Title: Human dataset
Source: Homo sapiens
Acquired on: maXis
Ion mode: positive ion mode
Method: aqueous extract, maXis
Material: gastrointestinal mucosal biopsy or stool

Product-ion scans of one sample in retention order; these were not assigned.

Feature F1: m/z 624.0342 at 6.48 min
(393.971, 3) (413.976, 2) (455.987, 3) (475.993, 3) (477.988, 5) (540.005, 12) (558.016, 5) (622.030, 100) (624.034, 2)

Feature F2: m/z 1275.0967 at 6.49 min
(110.069, 26) (120.081, 100) (129.102, 60) (136.076, 37) (183.145, 24) (185.091, 18) (185.127, 28) (189.122, 22) (211.139, 24) (226.120, 24) (249.161, 20) (266.156, 19) (284.124, 20) (292.104, 21) (581.287, 25) (638.344, 25) (656.591, 20) (684.862, 22)

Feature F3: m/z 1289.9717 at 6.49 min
(110.072, 23) (120.081, 73) (129.103, 100) (132.102, 21) (136.076, 62) (143.118, 36) (169.099, 29) (189.123, 30) (191.118, 22) (201.126, 22) (226.118, 23) (226.153, 22) (244.093, 26) (261.160, 32) (284.124, 66) (390.198, 22) (713.129, 21) (875.125, 23)

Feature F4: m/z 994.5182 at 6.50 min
(110.071, 36) (120.080, 100) (129.101, 97) (136.075, 82) (138.053, 34) (159.092, 62) (173.128, 35) (204.087, 74) (215.138, 34) (217.120, 38) (226.118, 36) (231.147, 33) (263.101, 31) (274.092, 79) (368.238, 34) (412.209, 33) (442.271, 40) (624.339, 31)

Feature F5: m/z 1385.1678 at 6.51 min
(110.071, 21) (120.081, 100) (129.103, 65) (132.101, 27) (136.075, 61) (143.118, 17) (173.128, 19) (189.123, 39) (201.123, 22) (219.114, 19) (266.161, 18) (280.164, 20) (284.123, 81) (397.209, 22) (684.608, 18) (685.119, 27) (731.140, 26) (974.193, 20)

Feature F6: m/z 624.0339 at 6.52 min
(393.970, 3) (455.987, 2) (475.992, 3) (477.988, 4) (540.005, 11) (558.016, 4) (622.029, 100) (624.031, 2)

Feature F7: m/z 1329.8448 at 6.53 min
(110.072, 62) (120.081, 94) (129.102, 100) (132.104, 23) (136.075, 72) (143.117, 31) (189.123, 43) (211.146, 23) (226.117, 31) (235.114, 26) (240.097, 28) (266.164, 23) (274.092, 50) (284.124, 98) (656.589, 32) (677.868, 24) (685.112, 26) (685.365, 30)

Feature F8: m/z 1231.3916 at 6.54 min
(120.080, 100) (129.102, 92) (132.101, 21) (136.076, 62) (137.080, 17) (157.132, 19) (189.123, 18) (191.118, 16) (201.122, 25) (226.119, 18) (240.098, 22) (266.164, 18) (284.124, 51) (649.343, 27) (656.588, 19) (656.838, 19) (730.896, 28) (913.147, 16)

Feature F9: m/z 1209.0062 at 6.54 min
(110.071, 36) (120.080, 100) (129.103, 76) (132.101, 23) (136.076, 64) (143.118, 23) (189.122, 48) (219.114, 33) (226.117, 24) (226.153, 28) (266.159, 27) (284.123, 63) (631.826, 23) (656.585, 30) (656.842, 23) (684.601, 25) (685.112, 28) (730.893, 24)

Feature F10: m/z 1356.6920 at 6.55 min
(110.071, 28) (120.081, 89) (129.102, 89) (136.076, 100) (143.117, 28) (169.098, 24) (173.128, 24) (189.123, 66) (226.119, 27) (284.124, 51) (656.603, 23) (657.097, 22) (684.619, 29) (684.858, 23) (730.886, 30) (875.456, 24) (912.481, 22) (974.185, 22)

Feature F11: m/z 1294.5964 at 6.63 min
(110.073, 37) (120.082, 90) (129.103, 100) (136.077, 62) (141.104, 22) (143.119, 24) (173.131, 19) (189.126, 39) (219.116, 19) (226.158, 22) (231.103, 22) (284.127, 64) (285.128, 26) (632.073, 23) (656.596, 24) (656.847, 20) (913.153, 23) (974.526, 19)

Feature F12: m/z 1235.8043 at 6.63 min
(110.072, 51) (120.082, 100) (129.103, 100) (136.077, 58) (143.120, 29) (167.081, 24) (185.129, 26) (189.124, 33) (203.102, 28) (226.120, 28) (226.156, 24) (266.163, 28) (284.126, 85) (324.131, 26) (397.207, 33) (581.292, 26) (656.596, 33) (712.884, 24)

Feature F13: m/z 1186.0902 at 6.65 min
(110.074, 22) (120.084, 100) (129.106, 81) (132.104, 29) (136.078, 83) (143.121, 32) (169.100, 21) (185.171, 23) (189.127, 43) (191.121, 27) (201.130, 28) (226.122, 23) (266.165, 20) (284.131, 46) (684.878, 41) (685.132, 25) (731.169, 22) (912.503, 21)

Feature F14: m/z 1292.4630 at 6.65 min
(110.075, 41) (120.083, 68) (121.087, 23) (129.104, 100) (132.106, 19) (136.079, 64) (183.152, 20) (189.129, 33) (249.166, 19) (284.132, 72) (285.133, 19) (656.368, 27) (656.609, 26) (684.629, 21) (713.147, 26) (731.155, 20) (912.841, 22) (913.174, 19)

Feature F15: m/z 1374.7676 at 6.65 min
(110.075, 31) (120.084, 100) (129.106, 84) (136.078, 75) (143.120, 48) (152.060, 35) (169.101, 38) (189.128, 62) (284.130, 93) (324.140, 33) (533.283, 33) (631.840, 35) (657.113, 34) (684.882, 46) (685.128, 46) (713.150, 36) (731.415, 39) (813.443, 28)

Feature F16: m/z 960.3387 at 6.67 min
(110.075, 37) (120.084, 68) (129.107, 100) (136.081, 51) (157.100, 19) (159.097, 89) (183.155, 45) (201.130, 28) (216.142, 24) (237.135, 23) (298.189, 21) (300.129, 23) (312.163, 22) (500.251, 22) (501.257, 22) (812.459, 19) (812.790, 37) (813.132, 19)

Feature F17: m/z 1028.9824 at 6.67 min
(110.074, 69) (120.084, 33) (129.106, 100) (130.070, 41) (136.081, 55) (159.097, 83) (167.088, 31) (183.153, 35) (185.174, 28) (213.095, 46) (226.123, 26) (270.146, 30) (270.187, 26) (312.169, 46) (413.182, 27) (500.253, 36) (812.803, 48) (813.129, 34)

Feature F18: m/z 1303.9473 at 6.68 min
(110.076, 35) (120.085, 61) (129.106, 90) (136.080, 88) (143.121, 32) (169.103, 37) (171.119, 29) (189.129, 49) (191.123, 30) (200.109, 31) (219.120, 29) (229.126, 26) (231.105, 30) (284.134, 100) (656.611, 31) (656.862, 26) (677.884, 26) (684.634, 27)

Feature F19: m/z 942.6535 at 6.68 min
(110.074, 26) (120.085, 100) (129.107, 91) (173.134, 31) (185.169, 32) (201.129, 26) (207.120, 22) (215.145, 23) (216.105, 45) (233.066, 29) (243.144, 21) (259.115, 28) (356.159, 22) (716.471, 23) (716.966, 24) (823.537, 41) (824.038, 37) (840.414, 28)

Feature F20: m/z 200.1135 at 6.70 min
(94.969, 4) (104.071, 4) (106.069, 21) (107.077, 19) (108.049, 27) (109.056, 100) (110.061, 10) (144.089, 4) (153.077, 10) (155.087, 4) (165.075, 6) (167.080, 8) (168.085, 5) (181.094, 5) (183.087, 5) (185.091, 9) (198.096, 5) (200.114, 32)

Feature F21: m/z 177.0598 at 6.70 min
(92.908, 6) (93.036, 6) (94.909, 4) (96.898, 3) (117.943, 5) (119.966, 4) (121.033, 25) (126.969, 4) (135.932, 4) (137.081, 5) (137.925, 5) (149.028, 100) (150.031, 15) (151.039, 6) (153.936, 3) (162.862, 3)

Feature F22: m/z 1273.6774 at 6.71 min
(110.076, 24) (120.084, 100) (129.107, 43) (132.104, 24) (136.080, 60) (173.133, 20) (189.128, 33) (201.127, 23) (226.126, 17) (226.167, 16) (284.133, 56) (656.617, 18) (656.865, 19) (677.885, 16) (685.135, 17) (730.914, 17) (912.512, 16) (913.174, 16)

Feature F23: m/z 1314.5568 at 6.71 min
(110.075, 35) (120.084, 100) (129.108, 86) (136.079, 79) (143.123, 35) (152.061, 29) (171.117, 30) (185.171, 30) (189.130, 41) (191.124, 35) (199.189, 40) (203.110, 36) (226.126, 30) (249.167, 32) (284.135, 69) (292.143, 29) (656.358, 45) (684.634, 35)

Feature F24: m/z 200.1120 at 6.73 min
(106.069, 19) (107.076, 18) (108.049, 16) (109.055, 100) (110.056, 10) (121.032, 7) (145.067, 8) (149.027, 21) (150.981, 6) (167.079, 7) (168.981, 8) (180.083, 7) (181.073, 11) (182.100, 7) (185.086, 13) (196.976, 10) (198.105, 10) (200.113, 28)

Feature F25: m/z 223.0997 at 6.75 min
(121.031, 12) (149.026, 100) (150.029, 11)

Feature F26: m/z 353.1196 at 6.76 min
(93.993, 5) (102.996, 12) (112.003, 16) (121.008, 13) (130.013, 26) (139.017, 7) (149.025, 20) (167.999, 33) (177.005, 27) (186.010, 41) (195.015, 100) (196.018, 7) (204.021, 31) (207.038, 12) (208.038, 5) (223.048, 16) (225.049, 8) (251.025, 8)

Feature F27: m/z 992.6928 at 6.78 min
(110.069, 94) (120.080, 65) (129.100, 93) (136.073, 72) (156.073, 42) (159.089, 41) (166.060, 46) (169.132, 28) (183.145, 46) (213.082, 41) (220.107, 27) (226.153, 35) (237.131, 100) (240.133, 32) (284.121, 27) (350.211, 37) (355.196, 28) (451.257, 39)

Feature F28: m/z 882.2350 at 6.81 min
(110.070, 93) (120.080, 100) (129.101, 97) (136.075, 52) (141.102, 22) (159.089, 24) (173.128, 26) (185.165, 36) (213.158, 23) (228.133, 21) (231.106, 21) (235.109, 20) (237.134, 39) (240.133, 24) (251.147, 21) (284.124, 20) (286.141, 23) (716.446, 27)

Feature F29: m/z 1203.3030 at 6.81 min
(110.069, 34) (120.080, 100) (129.101, 67) (132.099, 22) (136.075, 67) (141.103, 22) (187.069, 21) (187.143, 24) (201.125, 28) (226.153, 26) (284.123, 57) (363.162, 23) (500.069, 24) (631.820, 33) (632.077, 30) (656.586, 21) (657.086, 22) (684.851, 21)

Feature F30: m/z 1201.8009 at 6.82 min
(110.070, 49) (120.080, 76) (129.102, 100) (136.075, 49) (138.053, 36) (143.118, 26) (183.148, 26) (185.093, 23) (189.123, 36) (203.097, 23) (217.081, 23) (226.119, 27) (226.152, 27) (231.097, 32) (266.158, 26) (284.123, 72) (581.271, 26) (684.861, 26)

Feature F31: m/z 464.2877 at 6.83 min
(107.092, 12) (119.097, 11) (133.073, 11) (149.026, 14) (152.058, 15) (177.059, 13) (189.021, 10) (196.112, 10) (209.140, 10) (229.168, 12) (239.063, 10) (245.083, 100) (246.089, 16) (269.034, 14) (284.239, 10) (304.918, 9) (329.938, 10) (339.360, 12)

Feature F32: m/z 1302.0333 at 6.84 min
(115.087, 23) (120.083, 100) (129.104, 62) (136.078, 57) (183.151, 24) (189.123, 34) (191.122, 32) (201.126, 30) (219.115, 23) (231.101, 22) (284.128, 75) (369.218, 28) (632.080, 22) (656.603, 24) (684.872, 32) (685.381, 26) (713.386, 23) (875.134, 27)

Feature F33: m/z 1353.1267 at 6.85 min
(102.057, 21) (120.083, 100) (129.104, 82) (136.078, 69) (152.059, 25) (189.126, 43) (203.104, 21) (211.147, 25) (226.162, 31) (240.099, 25) (266.163, 28) (284.127, 58) (369.219, 22) (649.601, 27) (656.607, 20) (677.873, 28) (684.620, 32) (684.880, 21)

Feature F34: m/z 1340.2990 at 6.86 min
(110.072, 53) (120.080, 95) (129.102, 77) (132.102, 28) (136.076, 60) (152.056, 37) (189.123, 41) (219.110, 28) (226.120, 27) (284.122, 100) (656.341, 28) (656.591, 38) (684.610, 28) (731.147, 39) (875.440, 31) (912.460, 29) (913.158, 29) (974.850, 27)

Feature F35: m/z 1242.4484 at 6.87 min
(101.070, 23) (110.070, 27) (120.082, 100) (129.104, 71) (136.075, 73) (143.118, 28) (152.055, 24) (191.118, 26) (195.075, 25) (201.123, 25) (204.087, 30) (266.161, 25) (284.122, 64) (369.210, 31) (632.083, 25) (656.591, 37) (684.849, 31) (685.112, 33)

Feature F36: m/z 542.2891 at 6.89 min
(103.038, 11) (112.050, 6) (136.060, 7) (149.019, 8) (151.151, 6) (162.112, 100) (163.115, 14) (177.059, 7) (185.075, 6) (226.157, 6) (299.054, 6) (342.054, 6) (375.017, 7) (404.188, 6) (439.091, 6) (462.992, 6) (483.212, 8) (518.208, 6)

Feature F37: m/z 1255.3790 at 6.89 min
(110.072, 21) (115.084, 19) (120.080, 100) (129.065, 17) (129.102, 80) (132.100, 17) (136.076, 49) (143.118, 25) (167.081, 24) (183.149, 23) (189.120, 35) (204.087, 19) (211.141, 18) (284.123, 74) (369.212, 28) (628.533, 25) (656.597, 28) (805.061, 18)

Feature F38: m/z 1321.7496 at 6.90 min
(101.073, 25) (110.070, 46) (120.081, 100) (129.103, 89) (136.075, 65) (191.117, 24) (201.122, 34) (240.096, 28) (284.123, 70) (285.124, 24) (347.170, 26) (649.584, 23) (649.856, 33) (684.615, 30) (730.892, 23) (731.155, 26) (875.132, 23) (875.433, 28)

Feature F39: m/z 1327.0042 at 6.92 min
(104.057, 29) (110.072, 67) (120.081, 73) (129.102, 81) (130.108, 45) (136.076, 68) (152.055, 32) (159.092, 27) (183.153, 28) (189.122, 53) (191.115, 31) (216.098, 41) (284.124, 100) (363.165, 33) (631.826, 34) (656.835, 30) (785.420, 28) (875.461, 33)

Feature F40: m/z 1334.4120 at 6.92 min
(101.070, 27) (110.070, 23) (120.080, 100) (129.101, 42) (132.101, 28) (136.076, 46) (143.117, 24) (185.163, 22) (189.123, 30) (191.115, 29) (274.090, 21) (284.124, 40) (632.067, 20) (656.335, 29) (656.591, 31) (685.121, 20) (912.815, 21) (913.157, 20)

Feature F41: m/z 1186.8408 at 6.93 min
(101.070, 23) (103.054, 28) (110.069, 31) (120.082, 100) (129.102, 43) (136.074, 63) (183.150, 26) (186.074, 30) (189.122, 25) (191.117, 29) (211.142, 25) (217.086, 23) (226.120, 32) (284.122, 46) (347.168, 30) (383.210, 23) (656.322, 29) (656.590, 30)

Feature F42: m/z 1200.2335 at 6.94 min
(110.070, 56) (120.080, 100) (129.102, 53) (159.077, 25) (169.095, 30) (185.130, 32) (187.069, 31) (201.121, 31) (226.117, 30) (244.094, 36) (246.107, 39) (249.126, 27) (284.122, 34) (286.141, 29) (399.176, 28) (649.597, 31) (684.609, 28) (684.860, 26)

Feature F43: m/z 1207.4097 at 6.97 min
(110.071, 29) (120.080, 100) (129.102, 65) (136.074, 47) (138.052, 24) (187.070, 28) (189.121, 31) (201.123, 33) (204.083, 47) (227.103, 25) (229.082, 42) (244.090, 68) (246.108, 31) (274.092, 78) (284.123, 41) (357.139, 32) (571.268, 20) (581.286, 22)

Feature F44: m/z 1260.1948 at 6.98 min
(110.071, 50) (120.080, 69) (129.102, 85) (132.101, 36) (136.075, 100) (143.118, 41) (212.139, 35) (219.113, 29) (266.159, 43) (282.134, 27) (284.124, 94) (302.205, 27) (325.183, 27) (343.113, 36) (369.209, 33) (656.588, 45) (781.050, 37) (875.104, 37)

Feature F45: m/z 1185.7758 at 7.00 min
(120.080, 74) (129.102, 32) (133.060, 35) (136.074, 22) (201.085, 24) (216.096, 29) (228.134, 21) (229.082, 30) (244.091, 100) (245.090, 21) (246.107, 46) (357.139, 54) (357.174, 50) (360.154, 22) (406.159, 19) (488.211, 18) (510.202, 27) (571.267, 31)

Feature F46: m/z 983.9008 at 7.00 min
(120.081, 93) (129.102, 100) (130.064, 16) (136.075, 55) (159.091, 47) (191.102, 18) (197.125, 16) (201.087, 19) (213.086, 22) (216.098, 20) (227.102, 23) (229.083, 17) (240.135, 20) (244.092, 55) (357.139, 21) (427.180, 17) (486.221, 17) (808.919, 18)

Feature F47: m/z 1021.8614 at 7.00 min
(110.070, 33) (120.080, 40) (129.103, 100) (136.076, 61) (155.081, 24) (159.090, 57) (171.114, 23) (203.084, 24) (213.088, 31) (275.169, 26) (284.122, 28) (286.119, 29) (341.216, 25) (453.266, 23) (673.354, 36) (808.934, 29) (809.428, 27) (894.997, 25)

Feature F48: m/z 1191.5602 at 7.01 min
(120.080, 64) (129.102, 22) (136.076, 22) (191.102, 23) (199.105, 15) (226.083, 17) (229.082, 22) (233.096, 19) (242.149, 18) (244.092, 100) (246.109, 30) (259.094, 16) (357.140, 60) (357.175, 30) (358.144, 19) (442.231, 15) (470.222, 32) (471.223, 20)

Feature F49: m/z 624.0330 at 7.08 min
(393.971, 4) (413.977, 2) (455.986, 3) (475.992, 2) (477.989, 5) (540.005, 12) (558.015, 4) (622.029, 100) (624.032, 2)

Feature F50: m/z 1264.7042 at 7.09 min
(110.071, 37) (120.080, 76) (129.102, 100) (136.074, 57) (159.089, 26) (168.063, 26) (171.113, 37) (228.130, 26) (240.136, 28) (249.123, 31) (284.123, 28) (369.214, 26) (581.298, 25) (649.586, 27) (656.349, 29) (730.906, 27) (731.386, 27) (763.347, 27)

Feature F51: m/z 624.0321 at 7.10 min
(331.952, 2) (393.971, 4) (455.986, 2) (475.993, 3) (477.989, 5) (540.005, 11) (558.014, 5) (622.029, 100) (624.035, 2)

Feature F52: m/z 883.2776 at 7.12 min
(110.071, 22) (120.081, 90) (129.102, 100) (136.075, 34) (157.131, 15) (159.091, 33) (171.112, 17) (186.123, 20) (187.072, 19) (197.129, 22) (216.098, 20) (226.118, 16) (227.103, 19) (233.094, 15) (235.108, 19) (240.131, 15) (259.110, 15) (824.006, 18)

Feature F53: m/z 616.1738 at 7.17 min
(152.058, 2) (167.079, 2) (201.126, 2) (202.084, 3) (316.180, 2) (329.131, 2) (486.231, 3) (496.152, 3) (498.146, 4) (540.012, 2) (548.718, 2) (555.163, 2) (557.162, 40) (558.168, 18) (559.170, 2) (601.146, 2) (614.175, 9) (616.175, 100)

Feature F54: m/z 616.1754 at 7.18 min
(120.080, 1) (148.996, 1) (315.165, 2) (393.968, 1) (401.327, 1) (496.143, 1) (497.141, 1) (498.151, 3) (499.161, 2) (543.144, 1) (555.165, 4) (556.173, 2) (557.162, 36) (558.164, 12) (559.168, 3) (570.195, 1) (614.181, 8) (616.176, 100)

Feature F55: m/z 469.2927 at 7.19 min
(149.128, 59) (155.114, 36) (163.105, 36) (177.157, 34) (224.129, 42) (245.082, 100) (252.192, 38) (280.094, 38) (285.852, 37) (305.194, 46) (339.267, 63) (383.756, 35) (397.270, 79) (414.303, 88) (415.307, 51) (438.204, 39) (445.273, 42) (447.945, 37)

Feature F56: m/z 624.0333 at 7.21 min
(331.952, 2) (393.969, 4) (413.976, 2) (415.973, 2) (455.985, 3) (475.991, 3) (477.989, 6) (540.005, 13) (558.014, 4) (622.029, 100) (624.032, 3)

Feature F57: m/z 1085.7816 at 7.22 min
(120.080, 100) (129.102, 71) (136.076, 49) (137.078, 22) (159.091, 32) (185.090, 26) (203.105, 25) (204.091, 25) (213.085, 24) (215.139, 28) (219.143, 22) (226.119, 22) (242.152, 20) (244.094, 24) (249.123, 23) (616.176, 42) (735.320, 21) (824.022, 25)

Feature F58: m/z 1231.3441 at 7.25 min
(110.071, 18) (120.080, 43) (129.102, 19) (136.075, 28) (159.090, 15) (168.067, 18) (189.125, 15) (201.125, 19) (204.089, 15) (219.150, 14) (221.108, 14) (558.165, 15) (571.177, 45) (572.181, 26) (615.165, 100) (616.169, 80) (617.177, 36) (1231.348, 42)

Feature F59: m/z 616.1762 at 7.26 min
(498.149, 3) (499.152, 2) (555.166, 3) (556.168, 1) (557.163, 38) (558.166, 16) (559.167, 3) (614.179, 7) (616.176, 100)

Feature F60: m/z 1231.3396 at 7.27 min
(110.072, 11) (120.080, 16) (129.101, 12) (136.074, 9) (185.097, 8) (284.126, 7) (498.152, 7) (571.177, 26) (572.181, 19) (597.159, 10) (615.168, 100) (616.171, 58) (617.176, 24) (649.344, 6) (677.858, 6) (685.608, 6) (688.989, 6) (1231.344, 38)

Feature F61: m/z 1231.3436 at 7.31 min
(120.080, 6) (129.101, 8) (136.075, 7) (217.130, 4) (284.124, 7) (498.149, 8) (557.153, 4) (571.178, 28) (572.177, 11) (579.144, 5) (597.155, 4) (613.174, 8) (615.167, 100) (616.171, 58) (617.174, 17) (618.179, 5) (1229.366, 6) (1231.344, 25)

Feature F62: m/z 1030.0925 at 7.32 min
(120.081, 61) (129.102, 100) (136.076, 37) (200.102, 59) (201.124, 35) (244.092, 40) (257.123, 48) (258.107, 32) (271.139, 36) (328.158, 37) (332.228, 33) (616.175, 81) (617.177, 35) (651.995, 46) (676.013, 62) (708.701, 47) (732.042, 40) (755.387, 34)

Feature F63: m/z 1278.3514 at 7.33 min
(120.080, 7) (129.101, 14) (136.075, 10) (185.091, 5) (213.089, 5) (284.123, 8) (498.147, 6) (571.175, 20) (572.182, 14) (597.160, 8) (613.175, 5) (615.168, 100) (616.172, 92) (617.176, 23) (1231.340, 37) (1232.344, 35) (1233.344, 19) (1234.356, 6)

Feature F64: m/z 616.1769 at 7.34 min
(498.150, 3) (499.152, 1) (543.145, 1) (555.167, 3) (556.170, 1) (557.164, 42) (558.166, 14) (559.168, 3) (614.181, 6) (616.177, 100)

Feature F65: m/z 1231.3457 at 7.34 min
(129.102, 5) (136.074, 5) (229.113, 3) (498.149, 5) (560.143, 3) (569.182, 3) (571.177, 25) (572.180, 11) (573.179, 5) (613.171, 6) (614.179, 4) (615.167, 100) (616.170, 62) (617.176, 17) (618.177, 5) (656.608, 4) (1229.342, 7) (1231.347, 35)

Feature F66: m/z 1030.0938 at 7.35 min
(110.072, 19) (120.082, 22) (129.103, 56) (132.082, 20) (136.076, 68) (159.090, 33) (183.150, 21) (200.104, 42) (211.142, 20) (242.150, 22) (258.106, 23) (271.139, 19) (297.159, 19) (326.170, 23) (616.174, 100) (617.181, 24) (652.341, 19) (977.997, 19)

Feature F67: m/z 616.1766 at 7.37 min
(498.149, 4) (499.151, 1) (543.147, 1) (555.167, 3) (556.169, 1) (557.164, 50) (558.166, 15) (559.167, 3) (614.179, 5) (616.177, 100)

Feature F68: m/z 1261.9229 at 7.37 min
(120.080, 37) (136.075, 54) (204.134, 49) (314.117, 68) (315.127, 39) (326.171, 100) (429.178, 31) (454.230, 50) (616.176, 78) (631.337, 52) (741.323, 50) (794.405, 72) (795.406, 35) (907.486, 58) (1020.570, 40) (1021.581, 34) (1091.605, 33) (1092.606, 32)

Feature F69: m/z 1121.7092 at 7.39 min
(120.080, 88) (129.103, 52) (136.075, 100) (183.148, 49) (204.134, 75) (217.065, 43) (221.129, 34) (244.093, 44) (284.197, 43) (314.115, 41) (315.129, 57) (326.171, 88) (454.231, 39) (631.343, 41) (794.400, 60) (795.402, 46) (907.486, 49) (1020.571, 43)

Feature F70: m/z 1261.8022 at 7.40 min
(120.080, 70) (129.102, 47) (136.075, 52) (183.148, 40) (204.134, 77) (211.142, 40) (314.115, 70) (326.170, 100) (454.225, 80) (525.267, 42) (616.175, 70) (631.342, 54) (741.320, 71) (794.403, 85) (795.405, 44) (907.482, 54) (1020.569, 72) (1091.608, 55)

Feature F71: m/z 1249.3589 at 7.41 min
(120.082, 29) (129.101, 37) (136.075, 42) (226.150, 13) (245.077, 14) (498.144, 11) (571.180, 15) (572.186, 13) (613.169, 11) (615.168, 42) (616.175, 100) (617.176, 30) (618.184, 16) (654.546, 15) (656.837, 11) (677.849, 11) (1231.339, 38) (1232.344, 22)

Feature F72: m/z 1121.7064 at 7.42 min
(120.081, 83) (129.103, 50) (136.075, 88) (183.148, 80) (204.133, 46) (211.143, 40) (242.149, 42) (244.091, 74) (314.117, 56) (315.128, 71) (326.169, 100) (428.213, 42) (454.227, 37) (616.175, 46) (794.402, 50) (907.487, 42) (1020.568, 46) (1091.606, 49)

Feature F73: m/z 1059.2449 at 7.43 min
(120.080, 53) (129.102, 65) (136.075, 50) (200.102, 100) (257.124, 40) (271.139, 37) (287.136, 33) (351.203, 36) (356.195, 32) (616.179, 37) (651.993, 59) (652.338, 65) (675.677, 68) (676.019, 41) (709.374, 32) (756.052, 31) (977.994, 33) (1013.516, 44)

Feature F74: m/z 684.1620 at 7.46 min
(110.069, 23) (120.079, 24) (129.102, 24) (136.072, 35) (142.064, 21) (152.054, 29) (159.091, 31) (215.138, 22) (483.283, 24) (521.138, 100) (522.145, 34) (579.142, 24) (594.166, 48) (595.168, 38) (638.175, 25) (639.164, 24) (656.166, 79) (657.164, 67)
